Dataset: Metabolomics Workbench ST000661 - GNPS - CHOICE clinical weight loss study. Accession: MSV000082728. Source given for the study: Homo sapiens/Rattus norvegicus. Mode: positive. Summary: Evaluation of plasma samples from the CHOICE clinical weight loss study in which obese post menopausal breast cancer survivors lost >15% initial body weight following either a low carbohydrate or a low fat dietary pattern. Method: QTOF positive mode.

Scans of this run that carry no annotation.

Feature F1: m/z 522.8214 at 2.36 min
104.108:8 124.997:6 184.074:100 258.109:13 342.319:15 459.212:12 460.214:6 501.317:6 506.353:12 522.822:78

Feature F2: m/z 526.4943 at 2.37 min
86.098:5 104.108:28 105.112:10 125.000:7 184.074:100 185.077:45 186.078:31 343.312:5 508.368:60 524.716:7

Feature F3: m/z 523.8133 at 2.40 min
125.002:10 184.074:100 258.113:7 341.325:9 506.362:99

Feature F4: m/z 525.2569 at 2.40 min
86.098:6 104.108:23 105.111:5 125.001:8 184.074:100 185.076:25 342.308:6 506.360:9 507.365:43 523.711:4

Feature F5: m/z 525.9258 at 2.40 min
86.098:5 104.109:21 105.111:5 125.001:8 184.073:100 185.078:28 258.109:3 342.309:5 507.366:46 523.717:5

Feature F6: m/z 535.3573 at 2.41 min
104.110:12 240.101:4 304.030:4 341.307:10 487.276:4 490.315:14 506.360:41 526.354:8 533.695:4 535.360:100

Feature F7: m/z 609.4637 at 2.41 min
71.073:1 86.098:15 104.104:1 184.074:4 185.074:2 459.245:3 468.334:1 538.389:14 591.396:3 609.463:100

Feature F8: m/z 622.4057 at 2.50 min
104.108:4 184.073:26 447.217:3 459.215:3 503.233:2 503.250:2 506.293:4 562.317:8 563.312:9 622.404:100

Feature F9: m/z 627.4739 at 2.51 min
104.106:6 195.036:4 371.231:14 372.234:9 465.226:1 468.330:2 569.242:1 609.363:1 609.411:1 627.468:100

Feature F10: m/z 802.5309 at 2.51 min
459.219:41 477.228:3 520.271:92 538.287:3 741.400:2 741.475:45 784.475:2 784.510:2 802.525:100

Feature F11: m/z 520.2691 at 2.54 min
147.018:5 192.958:7 321.026:18 377.096:33 433.155:7 459.222:55 477.229:18 479.205:25 503.234:29 520.276:100

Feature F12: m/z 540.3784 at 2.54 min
59.063:16 341.302:10 372.231:24 479.203:9 480.198:16 480.229:9 482.325:32 499.266:27 523.423:80 540.381:100

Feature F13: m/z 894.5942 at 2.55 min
104.104:1 219.175:17 503.253:3 506.283:1 562.340:2 700.414:2 700.460:4 833.503:2 891.708:2 894.596:100

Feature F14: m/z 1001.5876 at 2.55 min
341.292:2 669.091:2 879.487:14 897.491:2 915.529:2 940.539:24 941.499:2 958.544:4 998.423:2 1001.596:100

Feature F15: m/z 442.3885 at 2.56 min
85.031:8 164.048:6 321.211:12 322.212:38 327.281:4 382.269:5 383.328:3 407.258:4 424.241:5 442.390:100

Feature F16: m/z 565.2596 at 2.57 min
116.968:2 195.037:10 232.983:6 268.950:1 310.996:2 329.010:4 371.057:33 371.227:39 505.314:1 565.254:100

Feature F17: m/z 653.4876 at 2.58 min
337.024:16 371.227:100 393.088:13 469.123:15 477.362:17 525.182:33 581.243:54 618.386:10 637.311:41 653.485:50

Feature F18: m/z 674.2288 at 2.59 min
337.025:18 393.087:24 441.989:12 469.124:16 525.183:54 581.243:100 614.187:44 616.178:62 637.308:24 674.223:23

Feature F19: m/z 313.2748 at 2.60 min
57.036:6 71.088:8 86.062:7 91.057:37 149.023:71 205.089:13 212.160:7 234.917:10 295.191:9 313.278:100

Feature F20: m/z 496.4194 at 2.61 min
89.063:52 104.110:28 133.088:38 184.074:77 418.364:50 461.361:33 478.350:67 478.387:72 479.398:100 496.427:94

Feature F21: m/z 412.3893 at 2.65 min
59.065:100 217.020:28 218.022:23 293.003:8 371.231:91 412.391:64

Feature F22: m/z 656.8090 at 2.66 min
338.025:5 525.180:9 581.240:33 582.247:5 583.250:33 637.305:100 638.304:7 639.312:98 654.334:16 656.812:16

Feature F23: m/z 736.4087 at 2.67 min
83.087:1 100.114:12 324.906:2 427.012:4 637.319:2 676.227:2 706.264:3 714.293:5 734.078:5 736.412:100

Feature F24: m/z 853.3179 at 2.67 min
217.017:34 617.177:2 659.287:63 853.319:100

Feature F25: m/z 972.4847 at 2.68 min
525.181:2 581.242:11 637.305:100 654.331:27 972.484:21

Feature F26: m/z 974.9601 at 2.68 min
581.244:20 583.247:3 637.306:100 638.306:4 639.327:3 654.333:19 659.286:69 974.959:69

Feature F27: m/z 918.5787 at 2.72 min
282.280:4 525.185:3 581.244:29 637.306:100 918.581:75

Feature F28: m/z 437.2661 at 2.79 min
59.064:18 59.071:8 116.968:16 195.036:25 243.090:13 256.960:17 355.072:9 377.236:19 420.269:17 437.261:100

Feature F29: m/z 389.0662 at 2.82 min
116.969:32 134.979:5 152.989:2 195.036:100 371.055:18 389.067:5

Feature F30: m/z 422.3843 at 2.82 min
89.061:11 116.971:7 133.083:8 151.097:18 195.037:7 319.284:100 321.214:7 405.358:21 405.386:6 422.383:38

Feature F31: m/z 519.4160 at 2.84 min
59.062:33 184.070:12 195.036:20 325.273:96 377.092:12 451.192:13 458.196:9 459.246:56 460.249:30 519.412:100

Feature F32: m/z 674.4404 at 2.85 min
184.074:17 557.165:6 614.182:26 616.178:100 674.440:76

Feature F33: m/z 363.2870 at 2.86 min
195.036:6 195.047:2 303.292:3 328.259:4 363.287:100

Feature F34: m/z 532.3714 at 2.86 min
86.101:4 104.109:12 473.301:54 473.336:3 532.377:100

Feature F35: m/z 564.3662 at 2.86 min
161.963:4 173.081:2 392.295:2 443.223:61 461.234:10 504.277:100 564.363:10

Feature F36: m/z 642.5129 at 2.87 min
89.063:2 195.036:2 415.245:3 584.368:3 599.326:3 624.320:4 624.395:3 625.382:3 625.495:18 642.517:100

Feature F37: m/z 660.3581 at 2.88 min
116.969:8 134.978:3 195.036:100 294.322:2 312.323:5 448.322:3 466.330:48 619.167:3 660.361:72

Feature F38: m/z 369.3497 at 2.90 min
116.977:14 135.115:9 147.115:29 161.131:29 175.147:20 207.213:11 243.206:8 337.313:9 352.321:9 369.347:100

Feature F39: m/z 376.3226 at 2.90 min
267.257:14 293.213:7 335.050:16 335.223:100 341.287:4 341.303:8 359.310:29 359.331:4 367.263:4 376.320:98

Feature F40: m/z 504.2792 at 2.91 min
161.963:4 195.034:4 281.202:3 443.223:84 443.275:8 461.241:20 504.280:100

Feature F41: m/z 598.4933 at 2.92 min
89.062:3 133.086:7 177.114:4 343.312:3 371.235:3 456.142:5 539.308:4 581.459:24 581.491:10 598.489:100

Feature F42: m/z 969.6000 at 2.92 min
466.336:4 615.242:3 658.289:4 847.486:3 847.509:3 865.504:4 883.524:4 908.551:28 926.548:10 969.602:100

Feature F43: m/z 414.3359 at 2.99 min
116.968:3 232.984:5 293.001:5 313.274:4 326.282:3 338.290:5 354.316:3 373.244:34 396.327:88 414.337:100

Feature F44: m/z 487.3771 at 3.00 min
137.098:7 148.886:5 232.985:12 324.905:15 409.262:6 427.010:100 427.053:6 427.351:21 445.019:11 487.379:54

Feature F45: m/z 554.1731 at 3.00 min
207.032:15 223.062:31 266.999:23 281.052:28 297.083:6 355.072:72 371.102:100 519.145:6 537.149:6 554.177:21

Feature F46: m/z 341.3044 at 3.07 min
59.064:59 59.073:16 84.087:6 91.051:13 139.126:33 147.084:8 152.061:9 323.225:100 323.241:38 341.306:51

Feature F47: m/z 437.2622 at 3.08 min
59.064:100 116.971:47 153.089:13 231.004:16 402.342:43 437.264:68

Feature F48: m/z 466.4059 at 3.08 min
294.317:100 311.345:15 312.326:22 392.300:19 406.233:18 448.317:68 448.411:19 449.383:59 449.413:14 466.401:30

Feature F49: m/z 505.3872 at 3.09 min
149.104:7 165.091:80 165.116:3 177.090:11 361.361:15 399.353:16 399.374:11 427.362:58 445.370:100 487.391:18

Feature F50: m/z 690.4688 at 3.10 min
184.072:15 195.035:4 570.278:1 616.172:11 630.177:20 632.170:1 690.472:100

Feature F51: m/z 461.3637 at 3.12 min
165.093:31 176.073:12 195.034:32 338.204:14 420.203:13 426.320:28 433.365:38 443.351:100 443.389:45 444.353:13

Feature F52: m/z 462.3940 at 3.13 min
136.078:8 151.078:6 165.092:15 166.090:5 268.149:9 309.208:5 318.311:4 427.364:21 444.389:35 462.391:100

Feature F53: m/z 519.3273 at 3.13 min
195.036:7 235.075:10 436.260:7 459.308:63 459.337:12 461.386:16 477.321:7 501.367:6 502.394:6 519.332:100

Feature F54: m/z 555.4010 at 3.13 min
59.064:23 95.090:4 309.208:4 312.302:5 371.114:9 372.102:4 374.307:4 495.224:4 495.271:10 555.406:100

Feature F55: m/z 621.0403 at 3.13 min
232.983:16 324.911:28 427.012:100 445.016:8 445.039:3 603.033:69 621.040:89

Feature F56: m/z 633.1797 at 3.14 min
498.154:39 555.146:14 556.153:15 560.143:5 571.183:55 573.203:7 615.179:21 616.177:52 618.158:13 633.178:100

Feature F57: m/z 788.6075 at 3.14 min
184.074:5 309.211:5 443.268:24 444.271:19 654.500:5 727.540:5 728.542:14 770.499:5 771.577:12 788.613:100

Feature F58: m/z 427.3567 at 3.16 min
165.092:61 175.045:66 199.112:24 205.122:24 217.018:29 293.235:33 307.249:100 308.253:26 367.296:43 409.295:45

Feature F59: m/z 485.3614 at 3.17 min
309.207:5 310.211:11 323.227:8 324.231:17 328.227:3 384.253:8 425.318:3 444.277:15 467.368:4 485.363:100

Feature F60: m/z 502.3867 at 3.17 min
308.309:14 309.211:17 339.888:8 441.283:7 441.980:12 442.368:21 459.285:50 466.356:6 484.376:9 502.384:100

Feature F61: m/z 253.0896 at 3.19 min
59.064:42 88.938:2 114.952:3 116.968:80 134.978:7 152.990:3 195.036:100 253.089:8

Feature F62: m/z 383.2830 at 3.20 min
323.227:100 324.227:5 341.238:8

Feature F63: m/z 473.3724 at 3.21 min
116.968:1 195.035:5 279.094:4 420.223:3 430.323:8 455.406:3 456.337:6 456.348:3 456.357:2 473.370:100

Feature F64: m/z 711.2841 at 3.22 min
232.981:3 324.907:11 427.011:100 445.020:9 711.286:89

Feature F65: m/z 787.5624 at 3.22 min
309.210:15 383.247:6 401.260:3 443.269:64 635.497:3 653.498:4 667.512:3 727.541:23 769.484:3 787.563:100

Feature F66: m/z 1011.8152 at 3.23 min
309.210:4 401.258:2 635.495:3 667.518:93 727.538:11 1011.813:100

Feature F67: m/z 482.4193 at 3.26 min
59.063:2 323.228:3 341.306:1 381.180:2 381.192:8 422.272:1 441.328:9 447.314:2 464.393:5 482.421:100

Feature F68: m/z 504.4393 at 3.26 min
167.070:14 193.123:7 324.228:8 384.255:4 403.358:57 427.356:7 445.375:23 486.357:4 502.805:7 504.441:100

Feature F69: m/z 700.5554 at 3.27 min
177.113:5 184.071:8 222.022:4 282.213:7 506.407:4 517.397:23 640.172:8 640.518:13 659.302:23 700.564:100

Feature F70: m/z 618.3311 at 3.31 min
195.035:5 424.182:8 499.151:6 500.162:7 517.256:30 545.162:12 558.165:12 559.169:72 616.217:6 618.329:100

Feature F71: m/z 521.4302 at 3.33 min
59.062:15 195.036:50 327.179:6 461.325:29 463.394:7 479.347:15 480.209:15 503.216:8 503.365:8 521.425:100

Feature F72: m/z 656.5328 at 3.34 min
195.038:3 582.277:6 583.283:8 598.399:4 613.345:4 639.300:3 639.347:100 639.505:5 639.522:3 656.531:39

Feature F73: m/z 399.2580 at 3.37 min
173.097:2 199.073:3 214.988:1 221.087:5 299.158:6 338.966:3 339.054:2 381.299:3 381.331:5 399.260:100

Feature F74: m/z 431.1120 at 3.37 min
116.969:25 134.977:6 195.036:69 237.083:100 237.106:11 237.147:3 349.247:19 431.116:7

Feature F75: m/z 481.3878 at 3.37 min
177.090:9 177.104:7 400.366:8 400.373:9 404.361:25 418.376:7 428.357:9 446.368:64 463.394:22 464.379:100

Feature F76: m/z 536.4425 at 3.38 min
59.064:11 140.069:5 164.071:3 281.051:3 395.353:8 415.036:2 442.367:10 460.375:42 478.390:100 536.442:95

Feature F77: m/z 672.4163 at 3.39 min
195.036:40 441.983:13 460.378:88 478.389:82 531.401:24 612.200:9 614.186:17 614.419:14 654.446:8 672.426:100

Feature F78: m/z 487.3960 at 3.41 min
232.982:3 293.221:2 324.909:4 407.376:5 427.015:16 427.365:3 441.399:4 451.370:9 469.390:26 487.395:100

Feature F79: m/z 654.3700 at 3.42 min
353.187:5 581.276:12 637.342:100 654.373:12

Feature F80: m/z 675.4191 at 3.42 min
116.970:9 195.036:100 501.337:3 503.367:6 507.187:4 571.160:3 615.185:24 615.224:6 616.178:14 617.179:23

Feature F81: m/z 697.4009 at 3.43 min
217.018:48 485.375:5 487.418:2 501.773:3 503.371:100 581.276:2 637.306:12 637.338:6 697.402:73

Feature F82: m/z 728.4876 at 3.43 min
125.001:1 184.074:12 184.093:4 383.247:1 534.334:1 726.186:1 728.489:100

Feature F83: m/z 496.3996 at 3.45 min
104.103:16 167.069:25 187.112:9 217.023:19 401.334:35 401.353:25 419.361:52 443.354:27 461.361:100 478.338:14

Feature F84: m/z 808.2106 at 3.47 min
612.266:2 614.182:92 616.184:13 808.213:100

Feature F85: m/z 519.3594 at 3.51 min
59.064:4 363.252:4 393.339:3 441.324:2 459.345:40 459.373:2 501.365:10 501.391:3 519.362:100

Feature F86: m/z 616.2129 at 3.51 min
89.064:6 133.086:7 221.139:5 497.144:5 498.152:18 555.411:7 557.162:100 607.446:18 614.214:5 614.241:6

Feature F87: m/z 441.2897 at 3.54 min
81.073:5 98.975:5 135.119:3 298.949:4 307.234:42 381.273:84 381.303:7 413.339:7 423.348:23 441.292:100

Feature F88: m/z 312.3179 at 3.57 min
57.074:3 58.079:3 69.071:3 118.087:34 154.125:4 195.032:3 277.276:4 295.221:6 295.290:10 312.319:100

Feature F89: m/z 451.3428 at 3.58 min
59.063:31 116.973:21 195.038:100 257.041:26 323.298:48 345.009:24 368.213:25 390.977:89 405.363:26 451.342:98

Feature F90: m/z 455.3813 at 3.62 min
59.066:47 149.023:15 195.036:17 261.120:100 437.093:13

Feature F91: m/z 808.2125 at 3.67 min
614.181:98 616.179:10 808.211:100

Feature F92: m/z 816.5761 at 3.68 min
184.073:13 185.076:1 798.565:18 816.574:100

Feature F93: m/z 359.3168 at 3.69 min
57.078:13 97.103:4 123.117:2 257.962:14 267.276:4 341.302:100 341.360:4 342.102:8 359.313:64

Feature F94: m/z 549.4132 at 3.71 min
89.064:7 116.969:10 165.087:5 195.036:9 195.051:7 251.197:7 293.211:9 540.903:16 547.336:8 549.414:100

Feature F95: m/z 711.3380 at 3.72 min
59.065:9 217.016:3 427.015:6 517.338:3 517.362:2 617.182:7 649.226:2 651.352:3 693.205:3 711.338:100

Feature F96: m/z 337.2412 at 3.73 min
59.066:10 84.088:9 123.116:11 143.157:17 172.944:11 216.947:16 236.144:10 279.092:12 320.307:15 337.245:100

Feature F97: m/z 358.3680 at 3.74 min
57.074:3 98.982:1 106.088:2 256.149:3 256.966:26 259.108:3 340.363:3 341.094:5 358.369:100

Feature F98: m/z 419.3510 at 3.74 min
149.024:8 153.055:11 195.031:3 262.200:4 337.241:29 355.250:6 378.276:10 384.321:3 401.383:12 419.355:100

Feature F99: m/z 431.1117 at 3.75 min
116.968:16 134.979:4 195.036:70 237.083:100 413.088:4 431.114:6

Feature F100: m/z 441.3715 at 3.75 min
59.067:4 95.085:9 116.968:10 121.101:5 189.157:10 237.083:4 383.307:18 423.353:15 441.367:100
